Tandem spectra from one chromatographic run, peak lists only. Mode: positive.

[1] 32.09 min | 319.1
top: 319.1 319.3. high: 317.1.

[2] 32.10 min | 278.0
top: 277.1. high: 278.2. mid: 277.8.

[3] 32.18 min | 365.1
top: 365.2. low: 363.1.

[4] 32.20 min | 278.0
top: 277.2. high: 278.2.

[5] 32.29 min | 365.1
top: 365.1. high: 363.2.

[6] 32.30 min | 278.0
top: 278.2. high: 276.1.

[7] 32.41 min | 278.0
top: 277.6 277.9 276.1. high: 278.1 276.3.

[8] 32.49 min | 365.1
top: 365.1. high: 363.1 363.3.

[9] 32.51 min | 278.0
top: 277.6 277.9 278.1. high: 276.3 276.0.

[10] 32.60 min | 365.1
top: 365.1. high: 363.1. low: 363.3.

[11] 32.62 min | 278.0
top: 278.1. mid: 276.0 276.2.

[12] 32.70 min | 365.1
top: 365.2. high: 363.1.

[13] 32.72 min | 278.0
top: 278.0. mid: 276.2. low: 275.9.

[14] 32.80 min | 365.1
top: 365.2. mid: 363.1.

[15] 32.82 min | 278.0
top: 278.0. high: 276.0.

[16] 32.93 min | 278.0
top: 276.0 276.2 278.2. high: 276.3.

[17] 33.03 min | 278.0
top: 276.2 277.9. high: 278.2 275.9.

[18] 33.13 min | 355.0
top: 331.2. high: 313.3. mid: 331.7 332.2 354.7 295.2 355.2.

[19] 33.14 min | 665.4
top: 608.4 552.3. high: 553.3 609.5 327.1 246.9 329.0 403.1 608.7 475.5 223.0 272.1 209.1 293.3.

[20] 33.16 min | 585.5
top: 567.9 567.4 267.2 307.1 397.1 551.2 265.1 510.2 339.0 395.1 575.9 250.9. high: 283.0 315.3.

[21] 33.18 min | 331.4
top: 331.2. high: 313.2. mid: 331.7. low: 132.2 250.8 313.6 251.3.

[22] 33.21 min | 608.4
top: 552.4 496.4 495.3. high: 551.2. mid: 552.8 553.2 496.8.

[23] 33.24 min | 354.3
top: 331.3. high: 313.2. mid: 354.3 331.7 335.1 313.6 295.2.

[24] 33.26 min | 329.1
top: 329.2 255.0. high: 252.9 137.1 296.1 310.3 174.9 254.1 183.0 238.9 237.1 311.0 212.8 269.1.

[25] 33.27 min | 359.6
top: 359.3. mid: 359.7 331.3 358.1. low: 341.1 271.0 137.1 323.2 331.8 285.0 123.2 139.1 342.2 335.7.

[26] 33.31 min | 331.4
top: 331.2. mid: 314.7 331.6 295.2 163.1 313.1. low: 128.9 315.2.

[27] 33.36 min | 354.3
top: 331.3. high: 313.2 354.2. mid: 331.7 295.3 332.2 313.8.

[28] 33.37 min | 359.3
top: 359.3. mid: 331.3. low: 341.1 271.1 331.7 137.1 311.2 209.0 313.2 227.0 332.3 211.1 295.3 209.9.

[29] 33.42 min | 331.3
top: 331.3. high: 313.3. low: 125.3 313.8.

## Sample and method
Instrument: Amazon SL (Bruker Daltonics amaZon series)
Preparation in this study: Dried plant material extracted with 80% ethanol. Phenomenex C18 Luna column (250x4.6 mm, 5 um), Bruker Amazon SL ion trap, ESI positive, MRM with diclofenac internal standard.
Sample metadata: method: LC-MS/MS MRM positive mode, ion trap; dose: 20% of reference level; run type: standard
Dataset: Quantification and validation (MRM) of analysis - compounds isolated from Heteropterys umbellata (Malpighiaceae)
